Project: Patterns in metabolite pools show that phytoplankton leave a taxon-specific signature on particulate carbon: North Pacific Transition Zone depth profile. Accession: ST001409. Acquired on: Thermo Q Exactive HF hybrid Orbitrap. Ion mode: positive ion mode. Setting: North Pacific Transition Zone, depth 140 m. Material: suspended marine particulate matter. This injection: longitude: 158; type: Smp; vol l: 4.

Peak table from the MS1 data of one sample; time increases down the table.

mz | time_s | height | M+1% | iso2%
128.071 | 933 | 3.4e4 | - | -
282.970 | 934 | 6.4e4 | - | -
452.945 | 934 | 5.5e4 | - | -
137.071 | 934 | 4.8e4 | - | -
270.279 | 934 | 4.2e4 | - | -
249.185 | 934 | 3.8e4 | - | -
143.004 | 934 | 1.6e5 | - | -
74.072 | 934 | 4.7e4 | - | -
322.847 | 934 | 3.7e4 | - | -
181.108 | 934 | 3.6e4 | - | -
154.005 | 934 | 3.5e4 | - | -
209.070 | 935 | 6.2e4 | - | -
225.037 | 936 | 4.1e4 | - | -
82.053 | 936 | 3.2e4 | - | -
167.050 | 937 | 6.7e4 | - | -
432.937 | 937 | 5.1e4 | - | -
458.882 | 938 | 4.4e4 | - | -
208.039 | 938 | 3.6e4 | - | -
112.076 | 938 | 3.5e4 | - | -
195.121 | 938 | 3.4e4 | - | -
124.076 | 939 | 3.3e4 | - | -
450.947 | 942 | 7.1e4 | 39 | -
475.961 | 943 | 9.9e4 | - | -
429.974 | 943 | 7.1e4 | - | -
365.207 | 943 | 4.7e4 | - | -
396.004 | 943 | 4.2e4 | - | -
232.984 | 943 | 3.7e4 | - | -
195.088 | 943 | 3.6e4 | - | -
185.031 | 943 | 7.3e4 | - | -
416.978 | 943 | 4.5e4 | - | -
142.048 | 943 | 4.5e4 | - | -
232.119 | 943 | 4.0e4 | - | -
165.008 | 943 | 3.9e4 | - | -
121.966 | 943 | 3.6e4 | - | -
115.059 | 944 | 9.0e4 | - | -
168.113 | 944 | 3.8e4 | - | -
278.211 | 945 | 4.7e4 | - | -
271.974 | 945 | 4.3e4 | - | -
151.098 | 945 | 4.3e4 | - | -
268.993 | 945 | 3.4e4 | - | -
